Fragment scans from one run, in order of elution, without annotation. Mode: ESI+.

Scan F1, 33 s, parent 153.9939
| Product m/z | intensity |
| ----- | ----- |
| 140.981 | 99 |
| 124.934 | 88 |
| 124.013 | 77 |
| 123.990 | 68 |
| 119.017 | 65 |
| 118.018 | 65 |
| 102.013 | 100 |
| 101.019 | 102 |
| 97.007 | 999 |
| 91.953 | 140 |
| 90.961 | 67 |
| 87.909 | 72 |
| 79.021 | 93 |
| 78.997 | 342 |

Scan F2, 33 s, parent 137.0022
| Product m/z | intensity |
| ----- | ----- |
| 125.010 | 57 |
| 116.007 | 199 |
| 105.008 | 57 |
| 104.015 | 450 |
| 97.006 | 87 |
| 95.999 | 626 |
| 95.009 | 999 |
| 90.948 | 49 |
| 88.935 | 45 |
| 86.992 | 419 |
| 86.002 | 332 |
| 85.985 | 52 |
| 78.017 | 50 |
| 77.987 | 233 |

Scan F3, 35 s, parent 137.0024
| Product m/z | intensity |
| ----- | ----- |
| 120.964 | 55 |
| 116.005 | 72 |
| 107.988 | 35 |
| 104.015 | 454 |
| 101.994 | 39 |
| 99.002 | 39 |
| 97.008 | 101 |
| 96.000 | 621 |
| 95.009 | 999 |
| 87.993 | 80 |
| 86.992 | 735 |
| 86.003 | 216 |
| 77.986 | 112 |
| 69.968 | 35 |

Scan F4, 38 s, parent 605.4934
| Product m/z | intensity |
| ----- | ----- |
| 575.493 | 214 |
| 565.968 | 107 |
| 546.489 | 116 |
| 545.991 | 207 |
| 545.485 | 641 |
| 489.480 | 82 |
| 321.927 | 61 |
| 247.929 | 80 |
| 188.971 | 134 |
| 172.956 | 73 |
| 170.958 | 999 |
| 168.963 | 101 |
| 155.933 | 217 |
| 152.948 | 336 |

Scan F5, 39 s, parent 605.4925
| Product m/z | intensity |
| ----- | ----- |
| 575.489 | 231 |
| 566.489 | 131 |
| 546.481 | 91 |
| 545.988 | 177 |
| 545.491 | 661 |
| 321.924 | 62 |
| 247.932 | 80 |
| 188.969 | 149 |
| 173.947 | 80 |
| 170.957 | 999 |
| 155.936 | 231 |
| 153.941 | 71 |
| 152.948 | 533 |
| 137.922 | 93 |

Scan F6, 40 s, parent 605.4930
| Product m/z | intensity |
| ----- | ----- |
| 575.492 | 112 |
| 565.962 | 58 |
| 546.488 | 113 |
| 545.989 | 207 |
| 545.487 | 579 |
| 536.482 | 92 |
| 489.482 | 59 |
| 247.934 | 67 |
| 188.969 | 225 |
| 173.947 | 101 |
| 170.958 | 999 |
| 155.935 | 130 |
| 152.947 | 362 |
| 137.923 | 90 |

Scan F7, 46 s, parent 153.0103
| Product m/z | intensity |
| ----- | ----- |
| 141.018 | 285 |
| 140.979 | 222 |
| 139.002 | 258 |
| 123.007 | 189 |
| 118.014 | 126 |
| 110.019 | 206 |
| 109.014 | 124 |
| 108.988 | 142 |
| 104.997 | 83 |
| 101.016 | 229 |
| 97.007 | 999 |
| 93.982 | 84 |
| 90.982 | 86 |
| 78.997 | 202 |

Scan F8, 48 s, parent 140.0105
| Product m/z | intensity |
| ----- | ----- |
| 140.010 | 111 |
| 131.999 | 68 |
| 125.973 | 245 |
| 124.968 | 423 |
| 122.974 | 138 |
| 117.021 | 204 |
| 109.006 | 89 |
| 101.992 | 96 |
| 99.004 | 380 |
| 97.008 | 999 |
| 90.979 | 71 |
| 86.992 | 196 |
| 78.996 | 557 |
| 76.947 | 94 |

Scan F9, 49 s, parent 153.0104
| Product m/z | intensity |
| ----- | ----- |
| 141.020 | 132 |
| 140.980 | 218 |
| 132.014 | 81 |
| 124.985 | 86 |
| 123.008 | 145 |
| 122.970 | 179 |
| 118.019 | 103 |
| 110.020 | 99 |
| 109.009 | 102 |
| 104.994 | 193 |
| 97.007 | 999 |
| 90.980 | 152 |
| 79.022 | 85 |
| 78.995 | 415 |

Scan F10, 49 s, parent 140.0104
| Product m/z | intensity |
| ----- | ----- |
| 124.965 | 245 |
| 120.996 | 81 |
| 119.019 | 95 |
| 118.994 | 89 |
| 116.998 | 87 |
| 115.020 | 116 |
| 110.983 | 79 |
| 106.014 | 160 |
| 99.001 | 504 |
| 97.008 | 999 |
| 89.000 | 96 |
| 82.019 | 114 |
| 80.991 | 92 |
| 78.994 | 489 |

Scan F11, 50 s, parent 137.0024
| Product m/z | intensity |
| ----- | ----- |
| 134.974 | 46 |
| 117.999 | 48 |
| 116.007 | 120 |
| 104.014 | 508 |
| 95.998 | 646 |
| 95.010 | 999 |
| 87.993 | 87 |
| 86.991 | 625 |
| 86.004 | 385 |
| 85.919 | 39 |
| 78.980 | 72 |
| 78.052 | 55 |
| 77.987 | 443 |
| 76.997 | 128 |

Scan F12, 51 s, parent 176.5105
| Product m/z | intensity |
| ----- | ----- |
| 146.009 | 140 |
| 125.011 | 156 |
| 118.001 | 40 |
| 117.004 | 43 |
| 116.006 | 341 |
| 107.001 | 60 |
| 105.011 | 46 |
| 104.014 | 536 |
| 96.003 | 166 |
| 95.009 | 999 |
| 86.993 | 138 |
| 86.003 | 335 |
| 76.998 | 83 |

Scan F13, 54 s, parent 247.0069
| Product m/z | intensity |
| ----- | ----- |
| 187.002 | 485 |
| 186.929 | 437 |
| 171.903 | 301 |
| 168.993 | 340 |
| 168.918 | 131 |
| 159.007 | 999 |
| 153.895 | 271 |
| 143.984 | 409 |
| 143.012 | 402 |
| 140.998 | 146 |
| 125.973 | 58 |
| 125.001 | 173 |
| 108.913 | 103 |
| 90.903 | 86 |

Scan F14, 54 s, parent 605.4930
| Product m/z | intensity |
| ----- | ----- |
| 575.500 | 186 |
| 565.963 | 139 |
| 546.490 | 96 |
| 545.963 | 139 |
| 545.490 | 986 |
| 536.481 | 187 |
| 250.920 | 115 |
| 247.934 | 141 |
| 188.968 | 161 |
| 175.988 | 143 |
| 170.959 | 999 |
| 155.936 | 248 |
| 152.949 | 484 |
| 137.925 | 158 |

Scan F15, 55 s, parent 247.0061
| Product m/z | intensity |
| ----- | ----- |
| 189.915 | 158 |
| 187.001 | 607 |
| 186.929 | 427 |
| 171.904 | 363 |
| 168.994 | 272 |
| 168.917 | 153 |
| 159.008 | 999 |
| 153.893 | 220 |
| 143.983 | 370 |
| 143.011 | 438 |
| 140.996 | 269 |
| 125.001 | 154 |
| 99.003 | 106 |
| 90.903 | 97 |

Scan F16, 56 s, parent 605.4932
| Product m/z | intensity |
| ----- | ----- |
| 575.491 | 188 |
| 565.971 | 167 |
| 546.498 | 109 |
| 545.987 | 263 |
| 545.492 | 717 |
| 536.485 | 161 |
| 319.930 | 103 |
| 247.929 | 161 |
| 188.968 | 155 |
| 173.945 | 121 |
| 172.953 | 121 |
| 170.958 | 999 |
| 155.937 | 252 |
| 152.948 | 501 |

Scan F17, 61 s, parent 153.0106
| Product m/z | intensity |
| ----- | ----- |
| 141.018 | 375 |
| 140.985 | 185 |
| 138.997 | 112 |
| 123.009 | 301 |
| 122.967 | 229 |
| 118.017 | 129 |
| 110.021 | 155 |
| 108.987 | 135 |
| 104.993 | 135 |
| 101.011 | 184 |
| 97.007 | 999 |
| 90.976 | 81 |
| 88.963 | 155 |
| 78.997 | 395 |

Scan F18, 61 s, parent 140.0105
| Product m/z | intensity |
| ----- | ----- |
| 124.997 | 100 |
| 124.965 | 217 |
| 118.018 | 152 |
| 117.019 | 128 |
| 116.968 | 77 |
| 116.026 | 113 |
| 111.009 | 87 |
| 110.012 | 128 |
| 100.992 | 91 |
| 99.002 | 999 |
| 97.008 | 817 |
| 88.992 | 153 |
| 78.994 | 216 |
| 76.967 | 71 |

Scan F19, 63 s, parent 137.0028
| Product m/z | intensity |
| ----- | ----- |
| 126.015 | 65 |
| 125.010 | 146 |
| 104.135 | 85 |
| 104.017 | 294 |
| 99.007 | 69 |
| 97.004 | 352 |
| 95.998 | 659 |
| 95.010 | 999 |
| 86.991 | 553 |
| 86.002 | 288 |
| 83.020 | 92 |
| 78.996 | 191 |
| 77.988 | 238 |
| 74.011 | 77 |

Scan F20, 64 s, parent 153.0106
| Product m/z | intensity |
| ----- | ----- |
| 150.965 | 65 |
| 141.015 | 244 |
| 140.963 | 62 |
| 139.002 | 65 |
| 118.013 | 80 |
| 110.020 | 169 |
| 109.012 | 69 |
| 108.991 | 134 |
| 108.959 | 57 |
| 104.994 | 73 |
| 101.013 | 131 |
| 97.009 | 999 |
| 79.019 | 81 |
| 78.997 | 335 |

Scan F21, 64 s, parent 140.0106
| Product m/z | intensity |
| ----- | ----- |
| 134.961 | 101 |
| 126.999 | 103 |
| 125.979 | 125 |
| 125.001 | 199 |
| 124.964 | 532 |
| 123.996 | 100 |
| 123.979 | 118 |
| 122.967 | 158 |
| 115.019 | 277 |
| 110.009 | 191 |
| 108.969 | 197 |
| 99.002 | 372 |
| 97.008 | 999 |
| 79.020 | 102 |

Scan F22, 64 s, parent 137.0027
| Product m/z | intensity |
| ----- | ----- |
| 125.013 | 118 |
| 116.007 | 231 |
| 109.993 | 76 |
| 108.013 | 63 |
| 104.014 | 244 |
| 97.001 | 227 |
| 95.999 | 999 |
| 95.009 | 779 |
| 91.981 | 64 |
| 87.995 | 108 |
| 86.992 | 665 |
| 86.004 | 75 |
| 77.986 | 147 |
| 76.997 | 132 |

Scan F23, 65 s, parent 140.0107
| Product m/z | intensity |
| ----- | ----- |
| 127.955 | 96 |
| 125.973 | 161 |
| 125.002 | 154 |
| 124.966 | 435 |
| 122.975 | 182 |
| 119.015 | 122 |
| 117.016 | 106 |
| 110.008 | 168 |
| 109.014 | 107 |
| 99.002 | 546 |
| 97.008 | 999 |
| 90.992 | 146 |
| 90.976 | 114 |
| 78.996 | 567 |

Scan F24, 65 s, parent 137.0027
| Product m/z | intensity |
| ----- | ----- |
| 115.993 | 64 |
| 109.990 | 80 |
| 108.995 | 114 |
| 105.013 | 65 |
| 104.014 | 659 |
| 102.953 | 68 |
| 99.004 | 133 |
| 97.001 | 66 |
| 95.999 | 516 |
| 95.009 | 969 |
| 86.993 | 999 |
| 86.004 | 136 |
| 78.975 | 71 |
| 77.987 | 405 |

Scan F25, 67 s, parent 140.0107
| Product m/z | intensity |
| ----- | ----- |
| 133.000 | 114 |
| 125.000 | 107 |
| 124.965 | 469 |
| 122.968 | 92 |
| 117.011 | 315 |
| 109.975 | 142 |
| 102.999 | 87 |
| 100.995 | 87 |
| 99.993 | 106 |
| 99.003 | 999 |
| 97.007 | 728 |
| 90.989 | 179 |
| 80.992 | 432 |
| 78.994 | 149 |

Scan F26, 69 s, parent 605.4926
| Product m/z | intensity |
| ----- | ----- |
| 575.977 | 98 |
| 575.479 | 131 |
| 545.990 | 215 |
| 545.488 | 830 |
| 536.489 | 101 |
| 321.923 | 129 |
| 247.931 | 102 |
| 188.968 | 218 |
| 173.948 | 208 |
| 170.959 | 999 |
| 168.963 | 120 |
| 155.935 | 235 |
| 152.947 | 478 |
| 137.924 | 153 |

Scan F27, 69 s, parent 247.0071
| Product m/z | intensity |
| ----- | ----- |
| 204.939 | 86 |
| 187.002 | 912 |
| 186.928 | 784 |
| 171.905 | 381 |
| 168.992 | 370 |
| 168.917 | 300 |
| 159.007 | 999 |
| 153.893 | 237 |
| 143.986 | 403 |
| 143.014 | 586 |
| 140.997 | 438 |
| 125.001 | 257 |
| 99.004 | 100 |
| 90.904 | 84 |

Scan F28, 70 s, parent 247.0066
| Product m/z | intensity |
| ----- | ----- |
| 187.003 | 560 |
| 186.930 | 424 |
| 171.907 | 221 |
| 168.994 | 260 |
| 168.919 | 247 |
| 159.007 | 999 |
| 153.895 | 206 |
| 143.984 | 348 |
| 143.013 | 477 |
| 140.997 | 188 |
| 125.002 | 245 |
| 108.915 | 125 |
| 97.007 | 95 |
| 90.902 | 147 |

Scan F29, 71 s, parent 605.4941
| Product m/z | intensity |
| ----- | ----- |
| 575.987 | 112 |
| 575.487 | 153 |
| 545.990 | 443 |
| 545.490 | 946 |
| 536.492 | 172 |
| 247.932 | 171 |
| 188.968 | 293 |
| 173.947 | 146 |
| 172.956 | 149 |
| 171.958 | 157 |
| 170.958 | 999 |
| 155.929 | 298 |
| 152.947 | 536 |
| 150.951 | 134 |

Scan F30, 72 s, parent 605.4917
| Product m/z | intensity |
| ----- | ----- |
| 575.486 | 254 |
| 566.498 | 98 |
| 545.985 | 182 |
| 545.491 | 999 |
| 489.979 | 85 |
| 489.488 | 147 |
| 247.933 | 104 |
| 188.970 | 217 |
| 175.988 | 87 |
| 173.944 | 125 |
| 170.959 | 968 |
| 155.934 | 404 |
| 152.948 | 612 |
| 137.924 | 157 |

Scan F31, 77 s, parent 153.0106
| Product m/z | intensity |
| ----- | ----- |
| 150.965 | 118 |
| 143.968 | 79 |
| 141.018 | 164 |
| 140.979 | 124 |
| 138.996 | 104 |
| 123.979 | 73 |
| 123.008 | 97 |
| 110.019 | 194 |
| 106.975 | 76 |
| 104.994 | 140 |
| 101.013 | 205 |
| 100.996 | 87 |
| 97.008 | 999 |
| 78.996 | 485 |

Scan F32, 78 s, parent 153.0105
| Product m/z | intensity |
| ----- | ----- |
| 150.948 | 75 |
| 141.989 | 426 |
| 141.016 | 266 |
| 139.000 | 157 |
| 118.017 | 103 |
| 108.988 | 98 |
| 108.962 | 80 |
| 104.994 | 217 |
| 104.962 | 103 |
| 101.014 | 296 |
| 97.008 | 999 |
| 90.980 | 78 |
| 79.021 | 120 |
| 78.997 | 228 |

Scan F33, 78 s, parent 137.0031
| Product m/z | intensity |
| ----- | ----- |
| 116.006 | 228 |
| 105.003 | 198 |
| 104.015 | 508 |
| 97.002 | 129 |
| 95.998 | 999 |
| 95.008 | 905 |
| 87.998 | 115 |
| 86.993 | 852 |
| 86.002 | 450 |
| 85.987 | 215 |
| 84.016 | 110 |
| 77.988 | 219 |
| 77.968 | 129 |
| 74.012 | 110 |

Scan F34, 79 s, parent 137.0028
| Product m/z | intensity |
| ----- | ----- |
| 125.012 | 131 |
| 118.006 | 83 |
| 116.004 | 80 |
| 108.009 | 118 |
| 107.000 | 54 |
| 105.004 | 117 |
| 104.014 | 463 |
| 97.007 | 197 |
| 95.999 | 999 |
| 95.007 | 490 |
| 86.992 | 776 |
| 86.005 | 297 |
| 78.982 | 58 |
| 77.987 | 276 |

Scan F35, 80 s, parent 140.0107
| Product m/z | intensity |
| ----- | ----- |
| 137.945 | 99 |
| 126.982 | 94 |
| 125.001 | 207 |
| 124.965 | 226 |
| 117.012 | 190 |
| 115.018 | 127 |
| 110.015 | 139 |
| 106.952 | 111 |
| 99.004 | 499 |
| 97.995 | 178 |
| 97.006 | 999 |
| 88.992 | 112 |
| 79.019 | 112 |
| 78.995 | 107 |

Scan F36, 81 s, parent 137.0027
| Product m/z | intensity |
| ----- | ----- |
| 120.965 | 88 |
| 118.946 | 237 |
| 116.005 | 252 |
| 104.015 | 971 |
| 99.005 | 132 |
| 97.006 | 404 |
| 96.121 | 66 |
| 96.044 | 79 |
| 95.999 | 749 |
| 95.009 | 701 |
| 87.997 | 116 |
| 86.992 | 999 |
| 77.986 | 460 |
| 76.999 | 61 |

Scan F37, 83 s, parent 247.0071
| Product m/z | intensity |
| ----- | ----- |
| 187.003 | 831 |
| 186.928 | 473 |
| 171.978 | 91 |
| 171.905 | 386 |
| 168.992 | 316 |
| 168.919 | 245 |
| 159.008 | 999 |
| 153.894 | 236 |
| 143.984 | 419 |
| 143.013 | 459 |
| 140.997 | 335 |
| 125.002 | 185 |
| 90.902 | 94 |
| 78.998 | 84 |

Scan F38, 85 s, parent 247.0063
| Product m/z | intensity |
| ----- | ----- |
| 189.917 | 144 |
| 187.003 | 588 |
| 186.929 | 465 |
| 171.904 | 366 |
| 168.991 | 331 |
| 168.918 | 263 |
| 159.006 | 999 |
| 153.895 | 324 |
| 143.983 | 331 |
| 143.011 | 360 |
| 140.995 | 174 |
| 126.923 | 105 |
| 125.001 | 308 |
| 108.916 | 115 |

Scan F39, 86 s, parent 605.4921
| Product m/z | intensity |
| ----- | ----- |
| 576.485 | 60 |
| 575.488 | 69 |
| 546.491 | 55 |
| 545.994 | 88 |
| 545.485 | 615 |
| 536.477 | 87 |
| 362.826 | 52 |
| 299.938 | 61 |
| 250.913 | 69 |
| 186.971 | 62 |
| 172.963 | 71 |
| 170.958 | 999 |
| 155.933 | 266 |
| 152.948 | 572 |

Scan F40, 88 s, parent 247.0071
| Product m/z | intensity |
| ----- | ----- |
| 189.916 | 48 |
| 187.003 | 562 |
| 186.928 | 556 |
| 171.905 | 339 |
| 168.993 | 370 |
| 168.918 | 335 |
| 159.008 | 999 |
| 157.011 | 82 |
| 153.894 | 176 |
| 143.985 | 355 |
| 143.013 | 608 |
| 141.000 | 131 |
| 125.002 | 303 |
| 90.904 | 75 |

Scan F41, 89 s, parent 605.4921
| Product m/z | intensity |
| ----- | ----- |
| 566.962 | 113 |
| 546.485 | 116 |
| 546.006 | 318 |
| 545.492 | 937 |
| 536.499 | 96 |
| 321.926 | 113 |
| 188.970 | 225 |
| 175.989 | 131 |
| 171.956 | 127 |
| 170.958 | 999 |
| 168.953 | 155 |
| 155.937 | 163 |
| 152.948 | 570 |
| 137.924 | 222 |

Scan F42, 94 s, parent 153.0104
| Product m/z | intensity |
| ----- | ----- |
| 141.985 | 99 |
| 141.017 | 185 |
| 140.981 | 191 |
| 139.004 | 84 |
| 123.008 | 68 |
| 118.018 | 70 |
| 110.017 | 104 |
| 108.990 | 110 |
| 104.994 | 133 |
| 101.013 | 129 |
| 97.007 | 999 |
| 79.021 | 113 |
| 78.996 | 361 |
| 72.936 | 93 |

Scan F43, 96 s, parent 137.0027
| Product m/z | intensity |
| ----- | ----- |
| 125.011 | 156 |
| 104.015 | 860 |
| 97.005 | 260 |
| 95.999 | 801 |
| 95.008 | 999 |
| 91.955 | 81 |
| 87.929 | 97 |
| 87.025 | 102 |
| 86.992 | 895 |
| 86.968 | 122 |
| 86.001 | 138 |
| 85.989 | 86 |
| 77.987 | 185 |
| 76.998 | 148 |

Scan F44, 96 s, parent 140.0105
| Product m/z | intensity |
| ----- | ----- |
| 131.975 | 241 |
| 129.968 | 233 |
| 125.976 | 393 |
| 125.955 | 208 |
| 106.008 | 208 |
| 101.995 | 566 |
| 99.005 | 999 |
| 97.993 | 216 |
| 97.006 | 974 |
| 90.980 | 337 |
| 81.012 | 205 |
| 80.991 | 625 |
| 80.015 | 249 |
| 78.996 | 229 |

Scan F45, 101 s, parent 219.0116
| Product m/z | intensity |
| ----- | ----- |
| 159.008 | 999 |
| 158.966 | 69 |
| 158.949 | 57 |
| 145.986 | 75 |
| 145.815 | 58 |
| 143.986 | 428 |
| 143.932 | 98 |
| 140.996 | 216 |
| 125.972 | 56 |
| 122.984 | 50 |
| 110.986 | 72 |
| 99.005 | 157 |
| 97.007 | 94 |
| 78.994 | 97 |

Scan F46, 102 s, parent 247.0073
| Product m/z | intensity |
| ----- | ----- |
| 204.940 | 135 |
| 189.916 | 149 |
| 187.001 | 608 |
| 186.928 | 358 |
| 171.905 | 474 |
| 168.993 | 448 |
| 168.919 | 295 |
| 159.008 | 999 |
| 153.894 | 184 |
| 143.983 | 306 |
| 143.012 | 477 |
| 140.996 | 272 |
| 126.923 | 129 |
| 125.001 | 207 |

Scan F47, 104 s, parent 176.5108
| Product m/z | intensity |
| ----- | ----- |
| 146.009 | 149 |
| 125.011 | 140 |
| 116.999 | 35 |
| 116.006 | 229 |
| 107.000 | 42 |
| 105.013 | 32 |
| 104.015 | 443 |
| 96.002 | 131 |
| 95.009 | 999 |
| 86.992 | 91 |
| 86.002 | 244 |
| 77.987 | 32 |
| 76.996 | 45 |

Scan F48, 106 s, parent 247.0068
| Product m/z | intensity |
| ----- | ----- |
| 189.920 | 86 |
| 187.003 | 666 |
| 186.929 | 663 |
| 171.904 | 395 |
| 168.992 | 371 |
| 168.918 | 268 |
| 159.007 | 999 |
| 153.893 | 241 |
| 143.985 | 310 |
| 143.012 | 296 |
| 140.998 | 214 |
| 125.003 | 361 |
| 108.915 | 50 |
| 90.902 | 145 |

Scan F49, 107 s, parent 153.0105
| Product m/z | intensity |
| ----- | ----- |
| 141.987 | 139 |
| 141.015 | 368 |
| 140.979 | 300 |
| 139.003 | 135 |
| 132.013 | 154 |
| 123.980 | 105 |
| 123.009 | 237 |
| 118.018 | 174 |
| 110.018 | 277 |
| 108.991 | 107 |
| 108.952 | 99 |
| 104.995 | 113 |
| 101.015 | 156 |
| 97.007 | 999 |

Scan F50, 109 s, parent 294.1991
| Product m/z | intensity |
| ----- | ----- |
| 294.197 | 999 |
| 277.170 | 366 |
| 265.166 | 105 |
| 249.138 | 243 |
| 248.132 | 126 |
| 247.124 | 126 |
| 237.134 | 102 |
| 236.127 | 173 |
| 222.119 | 111 |
| 221.105 | 161 |
| 209.117 | 64 |
| 174.985 | 64 |
| 156.082 | 80 |
| 144.081 | 82 |

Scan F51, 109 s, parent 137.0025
| Product m/z | intensity |
| ----- | ----- |
| 125.012 | 196 |
| 116.006 | 448 |
| 115.871 | 56 |
| 109.117 | 51 |
| 107.991 | 104 |
| 104.014 | 279 |
| 97.009 | 82 |
| 95.998 | 476 |
| 95.009 | 999 |
| 87.994 | 119 |
| 87.924 | 87 |
| 86.993 | 626 |
| 86.002 | 268 |
| 77.987 | 177 |

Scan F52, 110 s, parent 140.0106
| Product m/z | intensity |
| ----- | ----- |
| 127.003 | 118 |
| 124.965 | 595 |
| 122.979 | 152 |
| 117.013 | 189 |
| 110.012 | 155 |
| 99.003 | 999 |
| 97.008 | 920 |
| 89.062 | 115 |
| 88.989 | 154 |
| 88.891 | 140 |
| 86.996 | 163 |
| 80.990 | 146 |
| 78.995 | 353 |
| 78.963 | 146 |

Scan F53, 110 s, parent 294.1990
| Product m/z | intensity |
| ----- | ----- |
| 294.196 | 999 |
| 277.169 | 897 |
| 265.169 | 201 |
| 260.136 | 191 |
| 248.129 | 143 |
| 237.139 | 245 |
| 235.971 | 139 |
| 235.126 | 120 |
| 234.988 | 431 |
| 221.100 | 159 |
| 216.976 | 131 |
| 174.985 | 498 |
| 168.075 | 149 |
| 154.939 | 125 |

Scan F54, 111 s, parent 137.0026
| Product m/z | intensity |
| ----- | ----- |
| 120.006 | 40 |
| 116.006 | 202 |
| 108.994 | 43 |
| 108.010 | 42 |
| 104.011 | 320 |
| 95.998 | 755 |
| 95.008 | 621 |
| 87.922 | 48 |
| 86.992 | 999 |
| 86.003 | 406 |
| 79.054 | 43 |
| 77.987 | 130 |
| 76.997 | 72 |
| 69.986 | 42 |

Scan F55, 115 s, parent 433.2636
| Product m/z | intensity |
| ----- | ----- |
| 433.260 | 999 |
| 418.237 | 385 |
| 417.229 | 67 |
| 376.200 | 57 |
| 345.206 | 64 |
| 316.142 | 97 |
| 289.158 | 54 |
| 288.148 | 79 |
| 282.126 | 81 |
| 238.134 | 192 |
| 237.126 | 140 |
| 224.119 | 287 |
| 194.116 | 115 |
| 122.097 | 79 |

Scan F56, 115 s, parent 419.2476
| Product m/z | intensity |
| ----- | ----- |
| 419.245 | 999 |
| 391.215 | 19 |
| 316.181 | 23 |
| 289.156 | 18 |
| 284.139 | 79 |
| 282.123 | 22 |
| 252.148 | 24 |
| 252.114 | 17 |
| 250.134 | 17 |
| 239.139 | 25 |
| 238.134 | 112 |
| 225.124 | 33 |
| 224.119 | 79 |
| 211.111 | 42 |

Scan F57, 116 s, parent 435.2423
| Product m/z | intensity |
| ----- | ----- |
| 435.240 | 507 |
| 419.241 | 244 |
| 418.237 | 999 |
| 417.227 | 89 |
| 345.207 | 173 |
| 282.125 | 131 |
| 239.138 | 84 |
| 238.134 | 426 |
| 237.126 | 366 |
| 225.124 | 165 |
| 224.118 | 688 |
| 194.118 | 301 |
| 139.077 | 79 |
| 134.096 | 54 |

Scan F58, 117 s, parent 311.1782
| Product m/z | intensity |
| ----- | ----- |
| 311.175 | 999 |
| 293.168 | 281 |
| 267.153 | 83 |
| 264.136 | 63 |
| 251.117 | 65 |
| 238.123 | 96 |
| 236.110 | 66 |
| 224.108 | 60 |
| 198.079 | 53 |
| 197.072 | 99 |
| 186.078 | 57 |
| 185.072 | 52 |
| 158.060 | 133 |
| 144.080 | 56 |

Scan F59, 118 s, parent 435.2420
| Product m/z | intensity |
| ----- | ----- |
| 435.242 | 542 |
| 419.238 | 154 |
| 418.236 | 999 |
| 417.228 | 60 |
| 345.209 | 191 |
| 282.124 | 145 |
| 251.139 | 59 |
| 239.135 | 102 |
| 238.134 | 471 |
| 237.128 | 338 |
| 225.125 | 162 |
| 224.119 | 854 |
| 194.119 | 390 |
| 134.097 | 69 |

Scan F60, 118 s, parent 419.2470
| Product m/z | intensity |
| ----- | ----- |
| 419.246 | 999 |
| 359.223 | 32 |
| 302.151 | 21 |
| 298.147 | 22 |
| 296.142 | 24 |
| 289.163 | 24 |
| 284.136 | 61 |
| 262.128 | 26 |
| 239.137 | 36 |
| 238.130 | 128 |
| 237.131 | 33 |
| 224.117 | 117 |
| 218.127 | 21 |
| 211.107 | 41 |

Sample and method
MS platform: Maxis II HD Bruker q-TOF
Run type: standard
Data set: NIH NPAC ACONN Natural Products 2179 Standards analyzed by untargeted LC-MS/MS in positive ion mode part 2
